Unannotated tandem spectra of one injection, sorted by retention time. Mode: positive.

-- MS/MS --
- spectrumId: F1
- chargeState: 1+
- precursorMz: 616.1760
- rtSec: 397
| m/z | Intensität |
| ----- | ----- |
| 91.0611 | 2 |
| 142.0724 | 1 |
| 232.0220 | 1 |
| 262.2685 | 1 |
| 468.1050 | 2 |
| 482.1194 | 3 |
| 483.1255 | 8 |
| 496.1374 | 1 |
| 497.1420 | 23 |
| 498.1500 | 42 |
| 557.1634 | 59 |
| 616.1762 | 100 |

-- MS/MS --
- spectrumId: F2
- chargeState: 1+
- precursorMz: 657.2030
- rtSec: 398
| m/z | Intensität |
| ----- | ----- |
| 482.1173 | 2 |
| 483.1270 | 5 |
| 497.1423 | 14 |
| 498.1501 | 28 |
| 543.1476 | 1 |
| 557.1636 | 45 |
| 558.1661 | 1 |
| 616.1764 | 100 |
| 617.1817 | 3 |

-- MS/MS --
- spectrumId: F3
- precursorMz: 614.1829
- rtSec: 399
| m/z | Intensität |
| ----- | ----- |
| 70.0117 | 2 |
| 282.2801 | 4 |
| 323.6770 | 3 |
| 463.2672 | 4 |
| 481.1311 | 6 |
| 485.1427 | 3 |
| 495.1464 | 19 |
| 496.1541 | 26 |
| 528.1652 | 5 |
| 554.1446 | 3 |
| 555.1680 | 45 |
| 572.1545 | 6 |
| 614.1779 | 100 |

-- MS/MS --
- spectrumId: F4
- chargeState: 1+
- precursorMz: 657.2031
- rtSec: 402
| m/z | Intensität |
| ----- | ----- |
| 468.1039 | 2 |
| 482.1206 | 2 |
| 483.1270 | 5 |
| 484.1318 | 1 |
| 497.0737 | 1 |
| 497.1426 | 18 |
| 498.1500 | 34 |
| 557.1636 | 61 |
| 558.1663 | 1 |
| 616.1767 | 100 |
| 617.1799 | 2 |

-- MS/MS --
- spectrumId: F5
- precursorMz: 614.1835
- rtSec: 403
| m/z | Intensität |
| ----- | ----- |
| 52.9650 | 3 |
| 230.2286 | 5 |
| 270.2965 | 4 |
| 462.2702 | 6 |
| 481.1343 | 7 |
| 495.1456 | 17 |
| 496.1527 | 33 |
| 528.1506 | 7 |
| 555.1668 | 47 |
| 572.1536 | 7 |
| 614.1786 | 100 |

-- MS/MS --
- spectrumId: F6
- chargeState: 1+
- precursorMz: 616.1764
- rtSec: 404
| m/z | Intensität |
| ----- | ----- |
| 91.0631 | 2 |
| 162.0550 | 1 |
| 179.8358 | 1 |
| 181.9604 | 1 |
| 197.8260 | 1 |
| 215.0830 | 1 |
| 338.9862 | 1 |
| 467.0963 | 1 |
| 468.1035 | 2 |
| 470.1127 | 1 |
| 482.1209 | 2 |
| 483.1276 | 8 |
| 497.1419 | 21 |
| 498.1501 | 33 |
| 543.1481 | 1 |
| 557.1633 | 48 |
| 616.1763 | 100 |

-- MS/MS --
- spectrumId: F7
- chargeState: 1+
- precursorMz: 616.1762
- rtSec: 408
| m/z | Intensität |
| ----- | ----- |
| 91.0648 | 1 |
| 162.0549 | 1 |
| 310.7306 | 1 |
| 467.0966 | 1 |
| 468.1062 | 3 |
| 469.1087 | 1 |
| 481.1107 | 1 |
| 482.1168 | 3 |
| 483.1249 | 7 |
| 484.1333 | 1 |
| 496.1349 | 1 |
| 497.1423 | 21 |
| 498.1500 | 33 |
| 499.1504 | 1 |
| 544.1692 | 1 |
| 557.1630 | 52 |
| 558.1653 | 2 |
| 571.5396 | 1 |
| 594.9010 | 1 |
| 616.1758 | 100 |

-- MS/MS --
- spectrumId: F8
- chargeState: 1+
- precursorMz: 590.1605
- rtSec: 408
| m/z | Intensität |
| ----- | ----- |
| 91.0631 | 10 |
| 118.8500 | 3 |
| 152.8475 | 3 |
| 158.9226 | 3 |
| 294.2238 | 3 |
| 339.3927 | 3 |
| 371.3735 | 4 |
| 399.2961 | 3 |
| 418.1129 | 3 |
| 438.4348 | 3 |
| 439.8833 | 3 |
| 457.1092 | 6 |
| 471.1276 | 16 |
| 471.4746 | 4 |
| 472.1341 | 36 |
| 531.1483 | 44 |
| 590.1606 | 100 |

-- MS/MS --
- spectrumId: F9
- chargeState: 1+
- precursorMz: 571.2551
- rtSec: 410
| m/z | Intensität |
| ----- | ----- |
| 117.0195 | 3 |
| 171.8980 | 4 |
| 225.1021 | 13 |
| 266.1626 | 4 |
| 343.1286 | 8 |
| 390.1777 | 5 |
| 452.9473 | 5 |
| 481.1885 | 10 |
| 497.2202 | 8 |
| 549.9854 | 4 |
| 556.2283 | 9 |
| 571.2548 | 100 |

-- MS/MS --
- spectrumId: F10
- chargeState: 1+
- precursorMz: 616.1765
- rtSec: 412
| m/z | Intensität |
| ----- | ----- |
| 91.0630 | 1 |
| 92.9819 | 1 |
| 162.0542 | 1 |
| 269.8664 | 1 |
| 396.3618 | 1 |
| 455.3695 | 1 |
| 468.1037 | 2 |
| 469.1073 | 1 |
| 471.1285 | 1 |
| 482.1161 | 2 |
| 483.1273 | 8 |
| 484.1317 | 1 |
| 493.2685 | 1 |
| 495.1262 | 1 |
| 496.1416 | 1 |
| 497.1423 | 23 |
| 498.1500 | 36 |
| 542.1382 | 1 |
| 556.1674 | 1 |
| 557.1631 | 54 |
| 558.1672 | 2 |
| 616.1762 | 100 |

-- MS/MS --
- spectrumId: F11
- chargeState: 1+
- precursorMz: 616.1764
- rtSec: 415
| m/z | Intensität |
| ----- | ----- |
| 51.0291 | 1 |
| 59.0140 | 1 |
| 73.9243 | 1 |
| 91.0596 | 1 |
| 91.0644 | 2 |
| 137.0483 | 1 |
| 208.0594 | 1 |
| 265.0636 | 1 |
| 468.1042 | 2 |
| 469.1135 | 1 |
| 471.1248 | 2 |
| 482.1176 | 3 |
| 483.1270 | 7 |
| 496.1309 | 1 |
| 497.1421 | 21 |
| 498.1499 | 33 |
| 499.1605 | 1 |
| 557.1636 | 50 |
| 558.1645 | 2 |
| 616.1764 | 100 |

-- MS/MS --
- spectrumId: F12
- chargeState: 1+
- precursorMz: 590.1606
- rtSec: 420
| m/z | Intensität |
| ----- | ----- |
| 84.0523 | 4 |
| 115.1475 | 4 |
| 196.2439 | 4 |
| 352.3164 | 4 |
| 457.1080 | 5 |
| 471.1243 | 20 |
| 472.1338 | 38 |
| 531.1470 | 45 |
| 590.1606 | 100 |

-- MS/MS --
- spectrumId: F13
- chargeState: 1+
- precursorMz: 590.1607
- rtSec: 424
| m/z | Intensität |
| ----- | ----- |
| 59.0901 | 4 |
| 67.0543 | 4 |
| 91.0637 | 11 |
| 224.9317 | 5 |
| 437.4832 | 5 |
| 457.1101 | 8 |
| 471.1305 | 22 |
| 472.1333 | 39 |
| 531.1484 | 55 |
| 590.1613 | 100 |

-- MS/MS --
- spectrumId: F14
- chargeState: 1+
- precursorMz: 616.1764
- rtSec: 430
| m/z | Intensität |
| ----- | ----- |
| 53.9058 | 1 |
| 91.0619 | 7 |
| 100.9420 | 2 |
| 162.0545 | 2 |
| 222.1497 | 2 |
| 260.3022 | 2 |
| 468.1051 | 2 |
| 469.1124 | 2 |
| 482.1229 | 2 |
| 483.1280 | 5 |
| 497.1425 | 21 |
| 498.1502 | 38 |
| 557.1636 | 56 |
| 570.3576 | 3 |
| 616.1761 | 100 |

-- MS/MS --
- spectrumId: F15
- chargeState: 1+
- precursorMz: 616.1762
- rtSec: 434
| m/z | Intensität |
| ----- | ----- |
| 59.0234 | 1 |
| 67.0538 | 1 |
| 91.0628 | 2 |
| 233.0703 | 2 |
| 468.1065 | 2 |
| 482.1190 | 2 |
| 483.1273 | 9 |
| 497.1408 | 22 |
| 498.1501 | 34 |
| 499.1534 | 2 |
| 557.1632 | 56 |
| 570.3653 | 2 |
| 587.3870 | 2 |
| 616.1760 | 100 |

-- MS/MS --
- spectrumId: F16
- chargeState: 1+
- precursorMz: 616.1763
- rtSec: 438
| m/z | Intensität |
| ----- | ----- |
| 91.0638 | 2 |
| 99.8846 | 1 |
| 286.0682 | 2 |
| 468.1021 | 2 |
| 482.1157 | 2 |
| 483.1272 | 7 |
| 497.1408 | 20 |
| 498.1492 | 31 |
| 557.1638 | 52 |
| 558.1626 | 1 |
| 609.3414 | 2 |
| 616.1767 | 100 |

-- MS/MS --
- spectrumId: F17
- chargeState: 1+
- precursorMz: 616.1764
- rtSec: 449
| m/z | Intensität |
| ----- | ----- |
| 52.0051 | 1 |
| 399.1017 | 1 |
| 468.1049 | 3 |
| 469.1110 | 2 |
| 483.1273 | 8 |
| 484.1343 | 2 |
| 497.1429 | 20 |
| 498.0770 | 2 |
| 498.1497 | 39 |
| 499.1543 | 2 |
| 557.1634 | 51 |
| 558.1701 | 2 |
| 616.1763 | 100 |

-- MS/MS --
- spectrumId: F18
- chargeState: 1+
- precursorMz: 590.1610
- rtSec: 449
| m/z | Intensität |
| ----- | ----- |
| 71.0081 | 5 |
| 137.9765 | 6 |
| 289.7492 | 7 |
| 378.9708 | 6 |
| 419.9366 | 6 |
| 457.1109 | 11 |
| 471.1265 | 23 |
| 472.1345 | 43 |
| 507.8061 | 6 |
| 512.1292 | 6 |
| 524.6658 | 6 |
| 531.1482 | 63 |
| 590.1602 | 100 |

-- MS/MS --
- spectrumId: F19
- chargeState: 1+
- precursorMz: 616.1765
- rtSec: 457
| m/z | Intensität |
| ----- | ----- |
| 55.0544 | 1 |
| 81.0698 | 3 |
| 91.0623 | 4 |
| 92.0481 | 1 |
| 93.0699 | 1 |
| 105.0047 | 2 |
| 225.0889 | 1 |
| 256.0278 | 1 |
| 297.2006 | 2 |
| 468.1026 | 3 |
| 482.1183 | 2 |
| 483.1272 | 6 |
| 497.1422 | 16 |
| 498.1497 | 29 |
| 557.1634 | 48 |
| 558.1671 | 2 |
| 616.1760 | 100 |

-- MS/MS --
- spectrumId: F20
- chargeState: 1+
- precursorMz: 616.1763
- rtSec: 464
| m/z | Intensität |
| ----- | ----- |
| 483.1261 | 8 |
| 497.1426 | 19 |
| 498.1493 | 33 |
| 557.1639 | 52 |
| 616.1765 | 100 |

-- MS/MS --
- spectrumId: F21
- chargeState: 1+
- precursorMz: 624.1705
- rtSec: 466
| m/z | Intensität |
| ----- | ----- |
| 55.0212 | 2 |
| 55.0421 | 2 |
| 64.9302 | 3 |
| 73.0467 | 3 |
| 91.0624 | 4 |
| 95.0853 | 3 |
| 121.9631 | 2 |
| 149.0449 | 3 |
| 167.0554 | 10 |
| 221.0841 | 3 |
| 225.0433 | 10 |
| 239.0951 | 15 |
| 269.8389 | 3 |
| 295.1018 | 4 |
| 369.1230 | 4 |
| 491.1207 | 5 |
| 505.1355 | 22 |
| 506.1447 | 28 |
| 565.1579 | 57 |
| 624.1703 | 100 |

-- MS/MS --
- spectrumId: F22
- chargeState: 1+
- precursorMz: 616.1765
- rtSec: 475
| m/z | Intensität |
| ----- | ----- |
| 55.0544 | 2 |
| 67.0542 | 2 |
| 69.0702 | 2 |
| 81.0697 | 2 |
| 91.0623 | 2 |
| 109.1025 | 2 |
| 113.8634 | 2 |
| 167.0607 | 2 |
| 242.9685 | 2 |
| 335.3799 | 2 |
| 365.0245 | 2 |
| 468.1017 | 3 |
| 482.1190 | 4 |
| 483.1267 | 9 |
| 497.1427 | 22 |
| 498.1507 | 39 |
| 557.1638 | 52 |
| 558.1707 | 2 |
| 616.1763 | 100 |

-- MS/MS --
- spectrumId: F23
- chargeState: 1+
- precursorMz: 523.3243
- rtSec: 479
| m/z | Intensität |
| ----- | ----- |
| 86.0965 | 9 |
| 104.1069 | 10 |
| 125.0001 | 6 |
| 147.9900 | 3 |
| 184.0729 | 12 |
| 523.3226 | 100 |

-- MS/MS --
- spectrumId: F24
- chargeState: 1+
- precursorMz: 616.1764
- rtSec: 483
| m/z | Intensität |
| ----- | ----- |
| 112.9997 | 3 |
| 164.8010 | 2 |
| 296.6759 | 2 |
| 482.1192 | 4 |
| 483.1260 | 7 |
| 497.1440 | 21 |
| 498.1495 | 37 |
| 527.0333 | 3 |
| 557.1632 | 51 |
| 616.1763 | 100 |

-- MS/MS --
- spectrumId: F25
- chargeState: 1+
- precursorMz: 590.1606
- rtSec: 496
| m/z | Intensität |
| ----- | ----- |
| 73.8882 | 6 |
| 339.3825 | 7 |
| 471.1244 | 15 |
| 472.1340 | 29 |
| 531.1499 | 47 |
| 590.1613 | 100 |

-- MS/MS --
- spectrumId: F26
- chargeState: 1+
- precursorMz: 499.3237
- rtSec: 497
| m/z | Intensität |
| ----- | ----- |
| 54.9738 | 4 |
| 57.0701 | 9 |
| 71.0186 | 5 |
| 81.0695 | 5 |
| 88.0392 | 12 |
| 95.0856 | 8 |
| 98.9838 | 14 |
| 109.1014 | 5 |
| 155.0103 | 9 |
| 156.0312 | 4 |
| 215.8875 | 4 |
| 222.7880 | 6 |
| 282.0374 | 5 |
| 429.4973 | 5 |
| 451.7002 | 5 |
| 484.3009 | 7 |
| 499.3233 | 100 |

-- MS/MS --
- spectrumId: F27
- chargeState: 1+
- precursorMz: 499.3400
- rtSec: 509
| m/z | Intensität |
| ----- | ----- |
| 50.9167 | 4 |
| 50.9566 | 4 |
| 66.0121 | 4 |
| 70.9450 | 4 |
| 98.9839 | 11 |
| 186.8264 | 6 |
| 357.9011 | 6 |
| 370.0734 | 6 |
| 484.3051 | 11 |
| 499.3381 | 100 |

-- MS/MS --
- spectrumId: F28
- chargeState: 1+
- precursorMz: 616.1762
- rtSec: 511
| m/z | Intensität |
| ----- | ----- |
| 50.9705 | 3 |
| 52.0234 | 3 |
| 86.9332 | 3 |
| 95.0850 | 4 |
| 152.0121 | 3 |
| 160.8507 | 4 |
| 199.2260 | 4 |
| 269.2172 | 3 |
| 483.1286 | 8 |
| 497.1391 | 21 |
| 498.1489 | 36 |
| 557.1640 | 55 |
| 616.1766 | 100 |

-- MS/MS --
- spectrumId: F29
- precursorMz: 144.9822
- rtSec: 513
| m/z | Intensität |
| ----- | ----- |
| 62.9292 | 36 |
| 72.0807 | 1 |
| 80.9396 | 1 |
| 91.0597 | 1 |
| 100.0760 | 1 |
| 100.1120 | 17 |
| 103.9555 | 4 |
| 121.9662 | 100 |
| 144.9821 | 6 |

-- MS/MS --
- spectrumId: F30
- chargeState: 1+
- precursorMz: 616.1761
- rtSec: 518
| m/z | Intensität |
| ----- | ----- |
| 55.9158 | 2 |
| 69.9491 | 1 |
| 95.0856 | 3 |
| 142.1741 | 2 |
| 317.2086 | 3 |
| 385.2140 | 2 |
| 483.1257 | 8 |
| 497.1399 | 17 |
| 498.1498 | 27 |
| 557.1635 | 42 |
| 616.1764 | 100 |

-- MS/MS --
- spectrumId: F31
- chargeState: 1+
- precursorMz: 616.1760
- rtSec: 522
| m/z | Intensität |
| ----- | ----- |
| 59.9085 | 2 |
| 307.1763 | 2 |
| 429.9292 | 2 |
| 483.1279 | 6 |
| 497.1414 | 15 |
| 498.1497 | 29 |
| 557.1620 | 45 |
| 571.1740 | 3 |
| 614.1577 | 4 |
| 616.1761 | 100 |

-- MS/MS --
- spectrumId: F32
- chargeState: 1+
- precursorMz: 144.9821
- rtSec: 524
| m/z | Intensität |
| ----- | ----- |
| 62.9291 | 37 |
| 72.0807 | 2 |
| 80.9396 | 1 |
| 86.0599 | 1 |
| 100.0757 | 1 |
| 100.1120 | 20 |
| 103.9553 | 3 |
| 121.9661 | 100 |
| 144.9819 | 6 |

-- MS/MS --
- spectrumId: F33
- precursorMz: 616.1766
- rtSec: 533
| m/z | Intensität |
| ----- | ----- |
| 54.0103 | 5 |
| 54.0205 | 5 |
| 98.1044 | 6 |
| 224.1726 | 6 |
| 258.9661 | 8 |
| 451.4414 | 6 |
| 497.1424 | 17 |
| 498.1533 | 25 |
| 557.1649 | 47 |
| 616.1758 | 100 |

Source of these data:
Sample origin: Mus musculus
Mass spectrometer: Q Exactive
Study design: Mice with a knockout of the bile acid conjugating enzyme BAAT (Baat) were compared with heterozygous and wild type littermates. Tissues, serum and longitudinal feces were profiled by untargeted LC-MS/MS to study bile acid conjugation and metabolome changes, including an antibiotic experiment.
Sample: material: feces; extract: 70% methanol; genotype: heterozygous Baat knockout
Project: BAAT knockout mouse metabolome
Accession: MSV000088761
